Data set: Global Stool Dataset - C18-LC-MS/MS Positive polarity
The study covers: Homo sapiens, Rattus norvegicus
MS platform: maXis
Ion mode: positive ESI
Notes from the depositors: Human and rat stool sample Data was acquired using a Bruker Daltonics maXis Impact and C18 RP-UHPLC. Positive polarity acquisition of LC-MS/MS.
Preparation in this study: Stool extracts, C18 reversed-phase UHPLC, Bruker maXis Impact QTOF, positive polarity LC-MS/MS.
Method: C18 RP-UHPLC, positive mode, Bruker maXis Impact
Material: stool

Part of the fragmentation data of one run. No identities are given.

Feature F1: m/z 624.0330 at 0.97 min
mz <- c(624.0316, 622.0287, 558.0143, 541.0057, 540.0053, 477.9893, 475.9925, 455.9894, 415.9712, 413.9749, 393.9706)
intensity <- c(3, 100, 4, 2, 11, 4, 3, 3, 2, 2, 4)

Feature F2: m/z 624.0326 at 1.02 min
mz <- c(624.0318, 622.0284, 558.0153, 541.0069, 540.0073, 477.9882, 475.9929, 455.9883, 415.9706, 413.9767, 393.9691, 331.9513)
intensity <- c(3, 100, 4, 2, 16, 6, 4, 2, 3, 3, 4, 2)

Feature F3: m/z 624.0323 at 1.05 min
mz <- c(624.0315, 622.0287, 558.0165, 541.0065, 540.0059, 477.9876, 475.9931, 455.9876, 415.9703, 393.9706)
intensity <- c(2, 100, 6, 3, 14, 7, 5, 4, 2, 4)

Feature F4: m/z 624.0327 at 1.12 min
mz <- c(624.0341, 622.0289, 558.0145, 540.0056, 477.9879, 475.9916, 455.9858, 415.9713, 413.9764, 393.9708)
intensity <- c(3, 100, 4, 15, 6, 2, 3, 3, 2, 5)

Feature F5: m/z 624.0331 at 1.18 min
mz <- c(624.0316, 622.0291, 558.0162, 540.0048, 477.9877, 475.9912, 455.9868, 415.9724, 413.9764, 393.9695, 331.9521)
intensity <- c(4, 100, 5, 14, 7, 4, 3, 2, 2, 3, 2)

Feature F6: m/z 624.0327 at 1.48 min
mz <- c(624.0327, 622.0287, 558.0157, 540.0042, 477.9877, 475.9928, 455.9858, 413.9760, 393.9682)
intensity <- c(2, 100, 5, 14, 5, 3, 2, 3, 2)

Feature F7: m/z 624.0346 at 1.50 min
mz <- c(624.0308, 622.0286, 558.0154, 541.0075, 540.0056, 477.9887, 475.9909, 455.9868, 415.9724, 413.9760, 393.9704, 331.9545)
intensity <- c(2, 100, 5, 2, 13, 6, 4, 3, 2, 3, 4, 2)

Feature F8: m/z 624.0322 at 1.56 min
mz <- c(624.0336, 622.0287, 558.0167, 540.0053, 477.9881, 475.9928, 455.9867, 413.9774, 393.9713, 331.9547)
intensity <- c(3, 100, 4, 15, 5, 4, 4, 2, 3, 3)

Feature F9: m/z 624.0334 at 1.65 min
mz <- c(624.0336, 622.0289, 558.0145, 540.0050, 477.9877, 475.9903, 455.9852, 415.9736, 393.9693)
intensity <- c(2, 100, 5, 16, 7, 3, 3, 2, 4)

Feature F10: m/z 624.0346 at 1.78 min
mz <- c(624.0305, 622.0291, 558.0176, 540.0064, 477.9873, 475.9919, 455.9870, 415.9724, 393.9695, 331.9537)
intensity <- c(2, 100, 4, 13, 5, 3, 3, 2, 2, 2)

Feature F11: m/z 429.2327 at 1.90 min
mz <- c(362.9771, 359.2489, 298.1003, 240.9985, 230.1586, 229.1527, 216.1398, 215.1373, 215.1021, 187.1075, 185.0920, 179.0498, 121.0490, 118.0887)
intensity <- c(9, 11, 10, 9, 15, 16, 19, 100, 18, 24, 19, 13, 9, 10)

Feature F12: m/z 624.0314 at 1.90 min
mz <- c(624.0322, 622.0287, 558.0170, 541.0084, 540.0060, 477.9877, 475.9922, 455.9880, 415.9707, 413.9758, 393.9693, 331.9525)
intensity <- c(2, 100, 4, 2, 15, 5, 4, 4, 3, 2, 3, 2)

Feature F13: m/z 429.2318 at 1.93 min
mz <- c(313.8355, 294.9683, 266.9694, 245.0547, 239.1216, 229.1521, 216.1430, 215.1381, 215.1017, 201.1717, 185.0939, 169.0990, 167.0814, 159.0876)
intensity <- c(14, 12, 12, 13, 12, 21, 17, 100, 30, 14, 26, 21, 21, 17)

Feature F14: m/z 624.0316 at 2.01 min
mz <- c(624.0371, 622.0294, 558.0143, 540.0056, 477.9881, 475.9928, 455.9851, 393.9683, 331.9511)
intensity <- c(2, 100, 4, 11, 5, 3, 3, 4, 2)

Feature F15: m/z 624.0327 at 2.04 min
mz <- c(624.0309, 622.0287, 558.0145, 541.0092, 540.0056, 477.9891, 475.9934, 455.9847, 415.9725, 413.9759, 393.9695)
intensity <- c(2, 100, 4, 3, 13, 6, 3, 4, 2, 2, 3)

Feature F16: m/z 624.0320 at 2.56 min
mz <- c(624.0320, 622.0295, 558.0154, 541.0068, 540.0057, 477.9883, 475.9928, 455.9887, 415.9719, 393.9714, 331.9549)
intensity <- c(3, 100, 4, 2, 13, 8, 3, 3, 3, 4, 2)

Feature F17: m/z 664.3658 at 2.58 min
mz <- c(664.3627, 602.7533, 470.2616, 391.2328, 372.1980, 371.1899, 294.1827, 274.1409, 204.0816, 199.1046, 197.1284, 186.0741, 144.0663, 141.0593)
intensity <- c(88, 14, 14, 16, 27, 100, 20, 19, 20, 15, 19, 22, 14, 12)

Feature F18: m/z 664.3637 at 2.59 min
mz <- c(664.3643, 622.0348, 538.0402, 391.2305, 372.1971, 371.1907, 294.1821, 275.1412, 274.1359, 217.1144, 195.1115, 144.0669, 138.0536, 126.0536)
intensity <- c(94, 15, 9, 20, 30, 100, 25, 12, 29, 12, 14, 14, 11, 15)

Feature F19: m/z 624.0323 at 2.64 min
mz <- c(624.0336, 622.0286, 558.0154, 541.0062, 540.0054, 477.9886, 475.9923, 455.9857, 415.9699, 413.9771, 393.9707, 351.9576)
intensity <- c(3, 100, 5, 3, 14, 6, 3, 3, 4, 3, 3, 2)

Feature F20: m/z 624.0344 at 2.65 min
mz <- c(624.0296, 622.0289, 558.0168, 541.0068, 540.0057, 477.9878, 475.9919, 455.9843, 415.9706, 413.9774, 393.9697, 331.9540)
intensity <- c(4, 100, 5, 2, 14, 5, 4, 3, 3, 3, 5, 2)

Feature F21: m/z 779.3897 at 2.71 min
mz <- c(779.3957, 586.1262, 488.2174, 487.2153, 486.2167, 391.2296, 389.1602, 294.1834, 199.1111, 195.1099, 186.0722, 167.1179, 138.0575, 126.0558)
intensity <- c(100, 7, 7, 27, 73, 7, 19, 9, 9, 10, 7, 11, 8, 13)

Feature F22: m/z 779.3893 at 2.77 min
mz <- c(779.3909, 665.3748, 513.6063, 487.2198, 486.2177, 431.0653, 397.2266, 391.2342, 389.1689, 294.1773, 292.1054, 195.1131, 173.0580, 126.0542)
intensity <- c(100, 13, 15, 27, 79, 14, 16, 35, 16, 17, 15, 34, 17, 24)

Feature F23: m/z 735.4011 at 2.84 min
mz <- c(735.4054, 567.3139, 372.1935, 371.1935, 338.2219, 337.2258, 294.1785, 274.1419, 266.1479, 185.0845, 169.1303, 169.0972, 141.1019, 126.0546)
intensity <- c(32, 12, 28, 100, 7, 8, 8, 15, 17, 7, 10, 14, 9, 10)

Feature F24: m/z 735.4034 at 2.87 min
mz <- c(735.4028, 665.3643, 372.1918, 371.1924, 365.2180, 337.2225, 274.1384, 267.1474, 266.1489, 195.1107, 169.0968, 167.1204, 141.1018, 126.0540)
intensity <- c(9, 7, 14, 100, 10, 15, 17, 6, 15, 7, 13, 7, 9, 13)

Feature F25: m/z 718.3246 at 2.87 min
mz <- c(403.1778, 365.1429, 354.1588, 315.1314, 303.1390, 302.1335, 298.1392, 229.1142, 223.1304, 213.0855, 205.0822, 201.1219, 186.0755, 126.0599)
intensity <- c(23, 9, 11, 9, 10, 100, 9, 28, 9, 24, 10, 20, 9, 12)

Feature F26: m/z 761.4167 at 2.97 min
mz <- c(761.4175, 758.3865, 664.3608, 391.2327, 372.1971, 371.1915, 363.2376, 295.1949, 294.1781, 292.1723, 195.1118, 169.1320, 126.0510, 98.0563)
intensity <- c(94, 14, 42, 31, 19, 100, 12, 11, 15, 11, 32, 13, 18, 14)

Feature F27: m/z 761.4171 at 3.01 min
mz <- c(761.4184, 664.3658, 505.2611, 417.1637, 392.2371, 391.2333, 372.1917, 371.1922, 363.2373, 314.1666, 294.1784, 274.1368, 195.1124, 126.0542)
intensity <- c(100, 46, 17, 16, 16, 63, 25, 76, 30, 22, 28, 19, 24, 17)

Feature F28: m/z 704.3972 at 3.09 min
mz <- c(704.3935, 644.0071, 608.3472, 607.3463, 391.2347, 363.2418, 315.1761, 314.1698, 294.1822, 218.1201, 217.1163, 197.1310, 195.1125, 126.0560)
intensity <- c(100, 19, 15, 36, 51, 26, 27, 98, 30, 20, 44, 16, 24, 18)

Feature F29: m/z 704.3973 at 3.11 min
mz <- c(704.3936, 608.3484, 607.3550, 498.1646, 488.2874, 391.2346, 315.1725, 314.1707, 294.1789, 247.1441, 244.1309, 217.1165, 167.1201, 126.0557)
intensity <- c(58, 18, 19, 11, 14, 23, 29, 100, 20, 13, 20, 15, 14, 15)

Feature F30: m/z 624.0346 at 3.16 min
mz <- c(624.0314, 622.0286, 558.0158, 541.0062, 540.0051, 477.9894, 475.9926, 455.9883, 413.9763, 393.9704)
intensity <- c(4, 100, 5, 2, 14, 6, 3, 3, 2, 4)

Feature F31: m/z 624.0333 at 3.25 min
mz <- c(624.0348, 622.0292, 558.0165, 541.0070, 540.0051, 477.9883, 475.9918, 455.9879, 415.9740, 413.9743, 397.2071, 393.9696, 331.9502)
intensity <- c(3, 100, 5, 2, 16, 7, 3, 3, 2, 3, 4, 4, 2)

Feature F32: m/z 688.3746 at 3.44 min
mz <- c(442.2537, 441.2534, 440.2478, 428.2097, 371.2300, 343.1915, 294.1824, 262.1207, 199.1049, 197.1296, 195.1121, 188.1051, 159.1101, 147.0773)
intensity <- c(12, 38, 100, 23, 10, 17, 14, 11, 15, 18, 12, 10, 12, 17)

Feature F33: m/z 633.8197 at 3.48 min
mz <- c(383.1677, 381.2156, 371.1865, 334.1373, 317.1139, 316.1268, 300.1535, 272.1588, 225.0945, 187.1070, 187.0696, 171.1133, 159.0769, 143.1192)
intensity <- c(17, 14, 14, 15, 16, 12, 23, 17, 15, 100, 16, 26, 29, 11)

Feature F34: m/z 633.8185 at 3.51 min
mz <- c(383.1633, 334.1332, 317.1163, 307.0031, 300.1530, 288.1345, 270.1215, 187.1068, 187.0706, 171.1119, 159.0903, 148.0616, 143.1178, 130.0631)
intensity <- c(16, 37, 30, 22, 25, 16, 15, 100, 29, 49, 42, 19, 41, 17)

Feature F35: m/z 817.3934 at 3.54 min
mz <- c(817.3884, 589.2774, 502.2456, 402.2053, 401.2022, 399.1858, 316.1483, 302.1305, 298.1396, 284.1241, 229.1190, 214.0868, 213.0864, 201.1243)
intensity <- c(11, 10, 10, 31, 100, 23, 11, 9, 15, 42, 26, 9, 65, 15)

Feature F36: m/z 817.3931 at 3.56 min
mz <- c(817.3935, 502.2493, 440.2473, 402.2042, 401.2020, 399.1868, 304.1490, 298.1374, 284.1265, 229.1179, 213.0869, 201.1242, 185.0914, 156.0119)
intensity <- c(20, 13, 21, 21, 100, 31, 13, 22, 25, 24, 26, 34, 14, 19)

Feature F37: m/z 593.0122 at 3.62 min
mz <- c(529.2379, 409.1843, 327.0134, 325.0105, 309.9995, 308.9992, 308.0045, 307.0022, 215.1367, 203.1031, 201.1225, 159.0933, 156.0116, 126.0552)
intensity <- c(3, 3, 3, 4, 10, 44, 26, 100, 3, 3, 3, 4, 3, 3)

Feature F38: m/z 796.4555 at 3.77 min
mz <- c(796.4513, 569.3124, 568.3099, 440.2503, 412.2532, 357.2121, 353.2162, 341.1826, 339.1993, 284.1604, 266.1525, 229.1536, 185.0933, 157.0968)
intensity <- c(100, 34, 100, 62, 29, 21, 25, 42, 25, 31, 19, 74, 22, 20)

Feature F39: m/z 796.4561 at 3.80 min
mz <- c(796.4578, 569.3130, 568.3096, 551.2932, 457.2789, 441.2474, 440.2491, 412.2559, 357.2158, 341.1823, 339.2037, 284.1601, 229.1559, 185.0934)
intensity <- c(96, 68, 100, 42, 36, 41, 53, 48, 39, 86, 44, 55, 74, 72)

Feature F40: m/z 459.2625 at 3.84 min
mz <- c(420.2103, 347.1628, 248.1260, 231.1001, 217.1366, 215.1392, 211.1438, 202.1221, 201.1230, 200.1349, 189.0885, 172.1167, 169.1309, 136.0730)
intensity <- c(28, 19, 50, 28, 60, 100, 21, 26, 30, 25, 19, 19, 23, 22)

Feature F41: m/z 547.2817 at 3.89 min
mz <- c(547.2778, 296.1243, 279.0988, 269.1206, 261.1233, 251.0978, 244.1651, 233.1301, 233.0942, 201.1222, 147.1131, 143.1159, 136.0755, 129.1010)
intensity <- c(15, 16, 22, 15, 34, 27, 31, 18, 20, 20, 27, 16, 100, 25)

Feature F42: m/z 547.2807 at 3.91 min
mz <- c(413.2272, 286.1379, 279.0970, 263.1237, 251.1040, 244.1625, 233.1217, 226.1196, 215.1442, 199.1085, 172.0736, 155.0842, 136.0758, 102.0560)
intensity <- c(17, 37, 41, 17, 23, 42, 16, 15, 18, 19, 19, 18, 100, 17)

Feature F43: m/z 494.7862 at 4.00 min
mz <- c(492.2410, 385.2117, 345.1735, 313.1889, 245.1304, 229.1544, 217.0831, 212.1429, 209.0932, 201.1224, 195.1118, 173.1277, 158.0881, 129.1011)
intensity <- c(22, 23, 20, 23, 20, 40, 29, 26, 19, 45, 25, 100, 30, 73)

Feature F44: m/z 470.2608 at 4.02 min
mz <- c(453.2434, 339.1633, 324.2289, 243.1343, 242.1493, 229.1530, 215.1367, 211.1055, 204.1007, 197.1279, 184.1164, 183.1134, 136.0747, 132.1010)
intensity <- c(25, 40, 43, 52, 64, 41, 25, 43, 55, 45, 26, 100, 45, 44)

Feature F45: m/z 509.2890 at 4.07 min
mz <- c(304.1365, 244.1315, 240.1045, 229.1532, 216.0993, 197.1012, 181.0977, 180.0988, 173.1344, 147.1135, 136.0748, 129.1032, 124.0726, 120.0797)
intensity <- c(17, 19, 19, 100, 17, 30, 22, 19, 21, 17, 46, 21, 20, 33)

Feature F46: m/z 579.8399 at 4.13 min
mz <- c(398.2462, 397.2398, 353.2190, 300.1911, 282.1800, 255.1427, 230.1566, 229.1531, 201.1213, 186.1216, 173.1276, 169.0984, 136.0761, 110.0699)
intensity <- c(20, 45, 20, 19, 40, 16, 26, 100, 20, 17, 45, 28, 17, 23)

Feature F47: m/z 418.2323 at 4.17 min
mz <- c(418.2326, 295.1619, 294.1563, 293.1462, 284.1238, 277.1536, 275.1377, 254.1680, 207.1083, 193.0940, 139.0466, 136.0747, 122.0973, 110.0704)
intensity <- c(17, 16, 100, 21, 6, 6, 10, 6, 7, 6, 6, 6, 7, 9)

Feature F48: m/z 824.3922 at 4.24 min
mz <- c(824.3864, 721.3590, 650.2919, 563.2796, 446.1982, 419.2300, 321.1618, 320.1622, 262.1188, 245.0912, 187.1201, 159.0923, 157.0943, 136.0750)
intensity <- c(45, 35, 20, 22, 27, 40, 25, 66, 43, 29, 18, 34, 28, 100)

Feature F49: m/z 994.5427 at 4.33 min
mz <- c(994.5423, 770.3818, 769.3788, 768.3761, 672.3243, 671.3242, 575.2725, 574.2772, 508.2400, 422.2796, 421.2801, 314.1289, 195.1139, 126.0543)
intensity <- c(19, 11, 44, 100, 8, 14, 4, 6, 4, 6, 3, 3, 4, 4)

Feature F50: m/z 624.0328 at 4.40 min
mz <- c(624.0342, 622.0300, 558.0159, 540.0045, 477.9883, 475.9944, 415.9703, 393.9699, 331.9524)
intensity <- c(2, 100, 4, 14, 6, 4, 3, 3, 2)

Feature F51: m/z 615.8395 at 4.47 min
mz <- c(511.2825, 472.2916, 471.7582, 376.2230, 325.2237, 313.1881, 286.1465, 244.1409, 230.1582, 229.1538, 226.1545, 159.0770, 136.0764, 131.0816)
intensity <- c(14, 17, 14, 15, 15, 18, 15, 15, 38, 100, 42, 52, 17, 42)

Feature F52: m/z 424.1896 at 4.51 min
mz <- c(344.1794, 304.1734, 303.1691, 253.1630, 250.0996, 201.1225, 182.0761, 181.1052, 180.1015, 179.0981, 138.0894, 136.0742, 124.0765, 120.0783)
intensity <- c(4, 9, 18, 3, 3, 3, 3, 9, 100, 3, 7, 3, 13, 7)

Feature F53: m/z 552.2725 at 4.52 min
mz <- c(523.2537, 327.1290, 299.1385, 293.1126, 292.1280, 268.1642, 211.1460, 183.1495, 182.0811, 180.0985, 165.0519, 136.0754, 129.1036, 120.0789)
intensity <- c(14, 29, 52, 19, 20, 17, 24, 36, 19, 14, 40, 100, 15, 14)

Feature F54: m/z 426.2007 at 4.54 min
mz <- c(303.1720, 230.0780, 215.1371, 207.1529, 182.1111, 181.1039, 180.1018, 162.0901, 159.0891, 156.0758, 138.0921, 129.0983, 124.0749, 120.0822)
intensity <- c(14, 7, 7, 7, 7, 21, 100, 7, 10, 8, 7, 7, 9, 10)

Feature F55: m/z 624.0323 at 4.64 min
mz <- c(624.0342, 622.0284, 558.0156, 540.0037, 477.9877, 475.9920, 457.9835, 455.9892, 415.9754, 413.9739, 393.9697, 331.9510)
intensity <- c(3, 100, 4, 13, 5, 4, 2, 5, 3, 3, 4, 2)

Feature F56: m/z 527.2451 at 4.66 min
mz <- c(527.2444, 510.2787, 393.2783, 364.1852, 355.1691, 290.1298, 249.1291, 217.1699, 215.1301, 212.1073, 180.1017, 159.0922, 157.0963, 136.0724)
intensity <- c(100, 17, 14, 19, 15, 14, 15, 17, 14, 16, 14, 18, 17, 16)

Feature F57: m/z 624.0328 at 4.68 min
mz <- c(624.0312, 622.0292, 558.0160, 541.0045, 540.0063, 477.9869, 475.9939, 455.9874, 415.9708, 413.9747, 393.9686, 331.9524)
intensity <- c(3, 100, 6, 3, 13, 5, 4, 2, 2, 3, 3, 4)

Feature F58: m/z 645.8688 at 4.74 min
mz <- c(644.0130, 508.3059, 466.2618, 384.1500, 310.2086, 300.1554, 268.1605, 229.1185, 204.1325, 202.1253, 201.1226, 173.1267, 171.1123, 129.1028)
intensity <- c(16, 18, 18, 15, 15, 22, 15, 33, 19, 14, 100, 18, 15, 28)

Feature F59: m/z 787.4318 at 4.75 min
mz <- c(787.4322, 656.3323, 641.3663, 640.3612, 638.3190, 557.2651, 543.3144, 539.2640, 358.1534, 256.1588, 245.1287, 217.1345, 215.1389, 146.0244)
intensity <- c(100, 25, 25, 43, 20, 20, 22, 18, 16, 16, 52, 46, 16, 15)

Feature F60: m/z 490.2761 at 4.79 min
mz <- c(304.1679, 261.1589, 244.1281, 233.1655, 229.1560, 226.1195, 209.0933, 205.1159, 201.1261, 180.1009, 173.1284, 159.0765, 129.1029, 120.0792)
intensity <- c(20, 20, 23, 19, 34, 32, 22, 22, 24, 28, 100, 22, 35, 36)

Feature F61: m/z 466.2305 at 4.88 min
mz <- c(450.2707, 345.1764, 344.1733, 343.1639, 343.1143, 286.1625, 285.1589, 283.1440, 271.1415, 225.1381, 180.0999, 179.0957, 169.0957, 156.0759)
intensity <- c(4, 23, 100, 21, 5, 3, 16, 5, 5, 7, 8, 4, 3, 4)

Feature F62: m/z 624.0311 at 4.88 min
mz <- c(624.0343, 622.0295, 558.0157, 541.0095, 540.0052, 477.9875, 475.9924, 415.9710, 393.9703, 351.9601, 331.9537)
intensity <- c(3, 100, 5, 2, 15, 5, 3, 2, 4, 2, 3)

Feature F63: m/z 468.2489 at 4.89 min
mz <- c(468.2466, 346.1732, 345.1750, 344.1724, 343.1631, 286.1631, 285.1573, 284.1410, 271.1451, 269.1261, 226.1448, 211.1218, 181.1358, 121.0885)
intensity <- c(8, 7, 25, 100, 25, 6, 22, 7, 4, 4, 4, 4, 5, 3)

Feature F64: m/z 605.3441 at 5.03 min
mz <- c(483.2346, 482.2213, 465.2321, 380.1894, 360.1619, 359.1591, 358.1481, 343.1655, 330.1572, 316.1709, 226.1545, 199.1795, 129.1026, 120.0789)
intensity <- c(16, 20, 15, 14, 23, 100, 19, 16, 18, 17, 20, 27, 31, 27)

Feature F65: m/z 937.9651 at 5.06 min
mz <- c(837.9094, 837.4274, 836.9171, 836.4185, 397.2086, 355.1658, 294.1744, 282.1494, 234.1424, 204.0821, 203.1052, 153.1027, 130.0878, 120.0794)
intensity <- c(23, 27, 100, 95, 24, 33, 21, 22, 45, 22, 30, 27, 20, 32)

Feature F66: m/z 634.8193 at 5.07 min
mz <- c(416.2564, 391.7032, 357.1463, 315.1561, 280.1377, 279.1330, 261.1227, 231.0952, 229.1529, 227.1712, 175.1170, 168.0642, 166.0599, 136.0752)
intensity <- c(29, 21, 25, 20, 26, 100, 22, 25, 23, 26, 22, 25, 22, 25)

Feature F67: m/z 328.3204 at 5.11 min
mz <- c(328.3195, 223.7721, 202.2161, 200.2014, 199.0992, 184.2041, 177.1267, 174.1860, 172.1705, 161.0468, 156.1719, 138.0956, 124.0737, 109.1023)
intensity <- c(100, 4, 12, 6, 4, 6, 4, 8, 21, 4, 6, 4, 4, 5)

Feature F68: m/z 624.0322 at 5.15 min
mz <- c(624.0319, 622.0286, 558.0134, 540.0065, 477.9885, 475.9936, 455.9875, 415.9703, 413.9776, 393.9679, 331.9536, 169.1318)
intensity <- c(4, 100, 5, 14, 6, 4, 4, 3, 3, 4, 2, 2)

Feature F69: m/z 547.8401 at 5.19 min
mz <- c(433.2566, 410.2479, 376.7161, 376.2143, 362.2169, 353.2271, 327.6843, 314.1924, 313.6938, 240.1573, 231.1705, 211.1463, 183.1489, 169.1325)
intensity <- c(53, 43, 48, 100, 79, 63, 49, 38, 73, 87, 89, 46, 79, 52)

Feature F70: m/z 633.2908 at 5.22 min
mz <- c(633.2903, 511.2208, 510.2150, 509.2134, 508.2040, 491.1955, 466.2187, 465.2264, 450.2024, 392.0650, 328.1992, 279.1313, 241.0323, 159.0878)
intensity <- c(32, 22, 41, 51, 100, 17, 19, 29, 16, 15, 15, 14, 14, 16)

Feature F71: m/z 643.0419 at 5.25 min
mz <- c(573.3257, 346.1484, 323.2037, 299.1348, 284.1592, 281.1258, 233.1602, 229.1531, 227.1723, 226.1532, 199.1791, 167.0837, 129.1011, 120.0789)
intensity <- c(40, 44, 73, 31, 36, 32, 52, 32, 39, 65, 100, 56, 45, 58)

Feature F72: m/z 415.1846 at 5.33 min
mz <- c(313.2036, 294.1375, 293.0938, 292.1148, 291.1051, 290.1025, 230.0757, 226.1043, 206.0803, 173.0893, 162.0926, 158.1088, 134.0933, 124.0740)
intensity <- c(9, 13, 9, 9, 19, 100, 7, 6, 7, 6, 7, 8, 6, 11)

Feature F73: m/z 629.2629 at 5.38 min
mz <- c(629.2639, 591.3163, 524.1958, 507.2061, 506.1945, 505.1873, 467.2390, 400.1277, 399.1217, 381.1165, 345.1710, 344.1671, 343.1645, 169.1307)
intensity <- c(88, 52, 32, 20, 84, 22, 17, 30, 69, 50, 24, 27, 100, 22)

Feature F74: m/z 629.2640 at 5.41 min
mz <- c(629.2689, 591.3131, 525.1990, 524.2106, 507.1994, 506.1939, 505.1856, 401.1332, 400.1255, 399.1247, 382.1176, 381.1141, 365.1276, 343.1644)
intensity <- c(96, 44, 26, 30, 27, 70, 46, 26, 37, 74, 28, 56, 26, 100)

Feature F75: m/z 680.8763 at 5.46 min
mz <- c(645.2400, 559.2397, 462.2866, 461.2855, 459.2028, 316.1494, 251.1470, 230.1536, 229.1532, 223.1525, 217.0813, 189.0897, 171.0782, 110.0704)
intensity <- c(6, 10, 7, 9, 6, 15, 11, 12, 100, 6, 21, 6, 6, 9)

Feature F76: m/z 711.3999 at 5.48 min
mz <- c(687.3557, 499.2450, 425.3124, 417.7126, 327.2459, 326.2441, 312.2248, 256.1442, 228.1785, 227.1744, 199.1804, 199.1431, 171.1474, 136.0759)
intensity <- c(10, 9, 9, 13, 19, 31, 11, 10, 17, 100, 55, 14, 19, 22)

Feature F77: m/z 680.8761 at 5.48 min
mz <- c(607.3140, 593.2957, 462.2478, 365.1958, 364.2294, 301.1566, 251.1491, 230.1565, 229.1536, 223.1546, 217.0824, 189.0890, 171.0759, 110.0709)
intensity <- c(5, 5, 5, 6, 6, 6, 9, 13, 100, 9, 10, 10, 8, 12)

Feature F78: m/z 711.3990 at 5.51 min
mz <- c(687.3479, 551.3006, 425.3144, 327.2429, 326.2405, 263.1372, 228.1801, 227.1744, 213.1597, 199.1798, 171.1476, 137.0783, 136.0756, 120.0790)
intensity <- c(11, 12, 18, 15, 27, 13, 13, 100, 12, 46, 19, 11, 13, 12)

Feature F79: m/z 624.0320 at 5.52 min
mz <- c(624.0321, 622.0281, 558.0162, 541.0057, 540.0045, 477.9886, 475.9919, 455.9888, 415.9714, 413.9778, 393.9700)
intensity <- c(3, 100, 5, 3, 11, 6, 4, 3, 2, 2, 3)

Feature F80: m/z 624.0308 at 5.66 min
mz <- c(624.0319, 622.0298, 558.0147, 540.0043, 477.9908, 475.9928, 465.2212, 455.9873, 415.9728, 393.9691, 331.9513)
intensity <- c(3, 100, 5, 15, 8, 3, 2, 4, 2, 3, 2)

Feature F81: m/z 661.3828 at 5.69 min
mz <- c(584.3254, 583.3211, 455.2646, 395.2617, 344.1806, 343.1815, 342.1817, 296.1949, 245.1287, 229.1182, 227.1010, 199.1074, 197.1301, 169.1327)
intensity <- c(19, 31, 39, 24, 100, 21, 28, 55, 45, 29, 39, 48, 49, 33)

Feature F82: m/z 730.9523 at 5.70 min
mz <- c(730.9462, 616.8589, 615.8667, 559.3239, 511.2949, 460.0560, 458.0525, 367.2309, 324.2266, 310.2141, 211.1414, 197.1277, 183.1542, 169.1328)
intensity <- c(14, 19, 16, 15, 18, 15, 18, 18, 20, 23, 23, 60, 19, 100)

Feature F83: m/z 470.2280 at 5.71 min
mz <- c(364.2621, 346.1419, 345.1441, 331.2131, 299.1338, 221.2519, 215.0625, 190.1375, 180.0976, 163.0989, 159.0775, 144.9511, 140.9978, 131.0904)
intensity <- c(15, 40, 100, 13, 14, 14, 13, 14, 18, 13, 13, 16, 13, 14)

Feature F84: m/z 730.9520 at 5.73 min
mz <- c(730.9587, 601.8828, 559.8226, 559.3267, 510.7968, 496.7988, 458.0516, 231.1698, 211.1407, 198.1293, 197.1265, 183.1497, 180.1031, 169.1319)
intensity <- c(14, 12, 12, 12, 13, 12, 27, 17, 26, 16, 75, 14, 17, 100)

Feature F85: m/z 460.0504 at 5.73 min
mz <- c(458.0548, 376.1972, 365.2365, 364.2330, 279.1473, 251.1499, 234.1234, 223.1547, 211.1445, 183.1479, 178.1327, 166.0604, 132.1014, 110.0716)
intensity <- c(12, 37, 23, 38, 12, 100, 16, 27, 16, 18, 15, 21, 12, 16)

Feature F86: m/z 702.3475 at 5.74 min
mz <- c(702.3477, 578.2728, 577.2750, 505.2419, 478.2736, 456.2059, 455.2036, 454.1995, 453.1919, 438.1805, 437.1685, 436.1905, 303.1673, 180.1015)
intensity <- c(100, 44, 31, 17, 14, 14, 40, 54, 16, 16, 33, 22, 23, 26)

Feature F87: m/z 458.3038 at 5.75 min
mz <- c(376.1978, 365.2346, 364.2347, 324.2242, 261.1337, 252.1538, 251.1492, 234.1232, 223.1552, 211.1427, 183.1484, 178.1311, 166.0603, 110.0716)
intensity <- c(54, 16, 57, 14, 22, 21, 100, 29, 25, 21, 35, 13, 28, 23)

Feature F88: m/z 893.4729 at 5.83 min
mz <- c(589.3802, 588.3713, 489.3133, 425.3135, 376.2227, 362.2041, 327.2442, 326.2415, 281.2197, 256.1408, 228.1774, 227.1743, 200.1813, 199.1793)
intensity <- c(13, 16, 18, 35, 24, 14, 24, 65, 15, 19, 24, 100, 18, 57)

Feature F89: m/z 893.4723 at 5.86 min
mz <- c(498.2218, 425.3154, 345.2155, 327.2471, 326.2423, 289.1487, 281.2242, 277.1487, 235.1407, 227.1754, 199.1823, 187.1072, 171.1477, 136.0749)
intensity <- c(26, 73, 31, 54, 100, 24, 28, 24, 28, 79, 58, 24, 29, 27)

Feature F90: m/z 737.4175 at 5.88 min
mz <- c(615.8301, 343.2429, 342.2374, 316.1479, 296.1964, 251.1494, 245.1840, 217.0810, 212.1455, 211.1445, 197.1264, 189.0858, 183.1500, 169.1322)
intensity <- c(22, 47, 100, 22, 23, 24, 48, 56, 29, 87, 58, 21, 87, 43)

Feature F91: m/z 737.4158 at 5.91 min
mz <- c(475.2202, 395.2643, 342.2365, 296.1947, 251.1481, 245.1855, 217.0822, 212.1482, 211.1438, 197.1278, 183.1473, 169.1328, 150.0553, 110.0708)
intensity <- c(20, 23, 100, 39, 21, 18, 35, 19, 50, 94, 82, 34, 15, 17)
